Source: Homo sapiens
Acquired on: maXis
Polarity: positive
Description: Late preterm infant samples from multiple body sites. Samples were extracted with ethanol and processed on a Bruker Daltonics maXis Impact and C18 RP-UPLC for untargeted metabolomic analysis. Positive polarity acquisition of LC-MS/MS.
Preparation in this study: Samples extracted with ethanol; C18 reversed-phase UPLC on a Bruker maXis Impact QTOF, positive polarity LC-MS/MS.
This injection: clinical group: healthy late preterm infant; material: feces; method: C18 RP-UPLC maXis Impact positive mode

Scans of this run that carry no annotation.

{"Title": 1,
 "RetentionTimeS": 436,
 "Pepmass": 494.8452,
 "m_z": [133.087, 177.110, 184.076],
 "intensity": [1000, 410, 553]}

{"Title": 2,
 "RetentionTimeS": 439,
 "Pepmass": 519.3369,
 "m_z": [89.061, 133.087, 177.113, 215.027, 333.181, 516.330, 516.827, 517.373, 519.336],
 "intensity": [53, 60, 38, 26, 30, 92, 89, 245, 1000]}

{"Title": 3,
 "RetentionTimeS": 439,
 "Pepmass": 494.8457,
 "m_z": [89.061, 133.087, 144.078, 481.267],
 "intensity": [385, 1000, 373, 434]}

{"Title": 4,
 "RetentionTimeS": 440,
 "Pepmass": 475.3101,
 "m_z": [89.061, 105.033, 133.087, 167.025, 177.116, 318.204, 333.196, 371.238, 375.199, 450.287, 472.299, 472.803, 473.347, 473.801, 475.310],
 "intensity": [69, 30, 67, 35, 33, 36, 30, 32, 32, 35, 235, 197, 430, 34, 1000]}

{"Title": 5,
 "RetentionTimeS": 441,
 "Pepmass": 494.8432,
 "m_z": [85.102, 89.059, 133.087, 177.112, 221.137, 289.162, 333.188],
 "intensity": [464, 451, 1000, 864, 266, 406, 399]}

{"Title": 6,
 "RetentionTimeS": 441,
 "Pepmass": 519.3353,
 "m_z": [89.062, 133.087, 177.110, 333.197, 516.330, 516.801, 516.832, 517.294, 517.374, 519.337],
 "intensity": [38, 32, 31, 32, 97, 27, 47, 33, 1000, 883]}

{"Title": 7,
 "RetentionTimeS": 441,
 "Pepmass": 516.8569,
 "m_z": [89.060, 124.080, 133.086, 177.113, 251.078, 285.065, 289.168, 333.192, 407.055],
 "intensity": [793, 439, 975, 1000, 384, 384, 510, 904, 434]}

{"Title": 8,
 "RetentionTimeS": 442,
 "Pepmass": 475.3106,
 "m_z": [89.061, 133.088, 177.113, 277.091, 472.300, 472.802, 473.242, 473.348, 473.802, 475.309],
 "intensity": [68, 71, 46, 29, 219, 204, 39, 1000, 39, 874]}

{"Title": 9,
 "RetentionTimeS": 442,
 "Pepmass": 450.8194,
 "m_z": [85.101, 89.060, 133.086, 149.012, 149.059, 251.081, 331.182, 333.194, 407.060, 428.269],
 "intensity": [474, 1000, 725, 469, 765, 454, 393, 444, 587, 459]}

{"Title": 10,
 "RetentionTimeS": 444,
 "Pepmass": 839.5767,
 "m_z": [89.059, 133.089, 177.112, 184.075, 337.104, 836.628, 839.577],
 "intensity": [9, 7, 8, 10, 7, 7, 1000]}

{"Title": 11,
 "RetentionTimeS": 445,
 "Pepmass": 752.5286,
 "m_z": [751.524, 752.528],
 "intensity": [1000, 393]}

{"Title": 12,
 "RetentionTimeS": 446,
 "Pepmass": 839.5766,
 "m_z": [89.061, 133.086, 177.111, 184.074, 501.264, 835.619, 839.576],
 "intensity": [20, 18, 12, 11, 10, 10, 1000]}

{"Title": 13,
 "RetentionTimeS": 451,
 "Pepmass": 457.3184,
 "m_z": [149.060, 285.064, 399.087, 457.316],
 "intensity": [106, 38, 35, 1000]}

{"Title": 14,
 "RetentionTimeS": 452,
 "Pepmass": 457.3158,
 "m_z": [105.037, 149.058, 335.169, 337.207, 338.212, 399.307, 457.316],
 "intensity": [81, 79, 195, 154, 50, 49, 1000]}

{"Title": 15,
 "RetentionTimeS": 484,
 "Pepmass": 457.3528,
 "m_z": [149.059, 339.222, 355.201, 421.346, 422.353, 439.361, 455.355, 457.353],
 "intensity": [51, 84, 65, 141, 64, 44, 300, 1000]}

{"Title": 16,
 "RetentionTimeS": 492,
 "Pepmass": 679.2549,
 "m_z": [243.102, 337.106, 338.109, 339.115, 365.050, 365.137, 366.141, 367.145],
 "intensity": [12, 522, 74, 25, 12, 1000, 242, 35]}

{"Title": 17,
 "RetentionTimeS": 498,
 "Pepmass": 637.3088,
 "m_z": [147.117, 239.043, 295.112, 337.025, 337.104, 338.033, 365.137, 393.088, 394.090, 449.158, 469.121, 470.118, 525.106, 525.183, 526.187, 581.137, 581.247, 582.249, 583.254, 637.310],
 "intensity": [58, 30, 27, 219, 22, 23, 23, 313, 53, 28, 68, 27, 20, 324, 92, 23, 1000, 299, 81, 343]}

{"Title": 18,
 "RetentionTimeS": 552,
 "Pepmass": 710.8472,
 "m_z": [59.054, 87.047, 99.082, 108.086, 115.075, 117.092, 137.105, 166.128, 175.134, 184.074, 233.176, 262.255, 280.265, 337.104, 365.137, 366.142, 367.145, 447.296, 505.330, 679.461, 692.663, 693.654],
 "intensity": [73, 64, 70, 271, 198, 114, 63, 93, 70, 112, 163, 116, 91, 164, 1000, 282, 60, 123, 78, 53, 193, 95]}

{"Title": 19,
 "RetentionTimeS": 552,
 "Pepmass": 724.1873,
 "m_z": [117.091, 184.074, 185.074, 186.124, 233.175, 337.107, 351.229, 380.250, 389.256, 409.278, 409.771, 438.290, 447.299, 448.300, 467.303, 496.833, 505.338, 563.374, 564.378, 583.391, 621.422, 680.470],
 "intensity": [294, 1000, 129, 150, 228, 140, 123, 197, 206, 146, 124, 303, 224, 124, 132, 168, 173, 189, 128, 100, 154, 99]}

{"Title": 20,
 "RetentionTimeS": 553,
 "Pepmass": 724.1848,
 "m_z": [81.032, 115.077, 175.134, 184.074, 233.174, 273.191, 313.202, 331.206, 380.246, 389.248, 409.265, 438.294, 447.291, 467.309, 496.334, 505.334, 525.849, 554.371, 554.887, 563.377, 583.403, 679.460],
 "intensity": [102, 109, 154, 1000, 130, 121, 153, 147, 169, 153, 190, 138, 337, 257, 142, 182, 103, 142, 107, 233, 157, 169]}

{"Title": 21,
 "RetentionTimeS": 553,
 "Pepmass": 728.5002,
 "m_z": [117.091, 184.075, 186.126, 233.176, 313.198, 337.105, 365.146, 447.292, 563.387, 725.397, 725.502, 725.654, 725.834, 726.172, 726.506, 726.843, 728.504],
 "intensity": [43, 462, 41, 51, 35, 77, 48, 47, 47, 35, 905, 37, 1000, 841, 434, 171, 944]}

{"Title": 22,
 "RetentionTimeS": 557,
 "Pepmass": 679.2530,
 "m_z": [337.105, 338.110, 340.106, 365.044, 365.137, 366.081, 366.141, 367.145],
 "intensity": [468, 99, 12, 26, 1000, 13, 222, 32]}

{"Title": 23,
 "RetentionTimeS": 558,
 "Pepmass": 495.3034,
 "m_z": [492.561, 495.303],
 "intensity": [47, 1000]}

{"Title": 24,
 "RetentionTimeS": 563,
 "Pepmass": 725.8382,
 "m_z": [87.045, 117.089, 175.133, 186.124, 313.199, 331.211, 337.106, 380.248, 380.754, 389.254, 409.265, 409.771, 438.291, 447.289, 467.310, 496.335, 505.331, 525.358, 563.378, 621.413, 679.464, 725.837],
 "intensity": [28, 31, 45, 47, 36, 28, 42, 33, 29, 57, 54, 48, 69, 40, 90, 86, 35, 43, 50, 44, 69, 1000]}

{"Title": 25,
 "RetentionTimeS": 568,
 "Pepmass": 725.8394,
 "m_z": [99.080, 233.172, 337.104, 371.242, 380.245, 389.251, 409.268, 438.289, 438.792, 447.293, 467.309, 467.812, 496.331, 497.335, 505.338, 525.351, 563.380, 583.396, 621.430, 679.464, 680.467, 725.837],
 "intensity": [50, 37, 37, 43, 41, 51, 82, 45, 48, 69, 97, 36, 93, 38, 68, 66, 74, 48, 68, 77, 42, 1000]}

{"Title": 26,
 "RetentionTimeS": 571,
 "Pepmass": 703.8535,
 "m_z": [99.082, 115.077, 117.091, 157.121, 175.133, 184.074, 233.176, 291.211, 337.107, 338.109, 365.138, 366.143, 563.506],
 "intensity": [72, 84, 173, 68, 83, 373, 90, 47, 168, 70, 1000, 124, 182]}

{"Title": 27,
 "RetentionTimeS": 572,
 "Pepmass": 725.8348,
 "m_z": [117.092, 186.123, 233.176, 337.111, 351.226, 380.251, 389.254, 409.263, 409.767, 438.289, 438.797, 447.298, 467.311, 467.810, 496.338, 505.339, 525.354, 554.380, 563.378, 621.421, 679.465, 725.836],
 "intensity": [84, 59, 31, 39, 37, 66, 62, 60, 39, 74, 37, 79, 59, 36, 56, 55, 31, 30, 65, 46, 95, 1000]}

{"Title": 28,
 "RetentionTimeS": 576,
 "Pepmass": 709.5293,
 "m_z": [99.081, 108.086, 115.074, 117.090, 137.105, 157.125, 166.129, 175.133, 184.074, 233.177, 280.265, 298.273, 337.104, 365.138, 366.140, 367.141, 447.293, 505.335, 563.379, 692.659, 693.668, 707.169],
 "intensity": [86, 124, 43, 100, 37, 80, 42, 99, 137, 60, 62, 36, 78, 1000, 199, 48, 98, 48, 39, 68, 35, 50]}

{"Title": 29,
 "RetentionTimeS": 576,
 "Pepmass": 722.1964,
 "m_z": [117.092, 175.134, 184.074, 380.751, 389.253, 409.271, 409.767, 438.292, 438.792, 447.293, 467.310, 467.814, 496.332, 496.831, 525.359, 525.860, 554.879, 563.379, 577.522, 578.525, 583.391, 679.459],
 "intensity": [440, 274, 1000, 286, 565, 426, 291, 351, 391, 530, 420, 564, 551, 377, 267, 302, 292, 385, 287, 378, 278, 298]}

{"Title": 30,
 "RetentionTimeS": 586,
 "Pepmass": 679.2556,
 "m_z": [264.272, 337.105, 338.109, 339.114, 365.084, 365.137, 366.140, 367.142],
 "intensity": [15, 455, 100, 30, 31, 1000, 213, 31]}
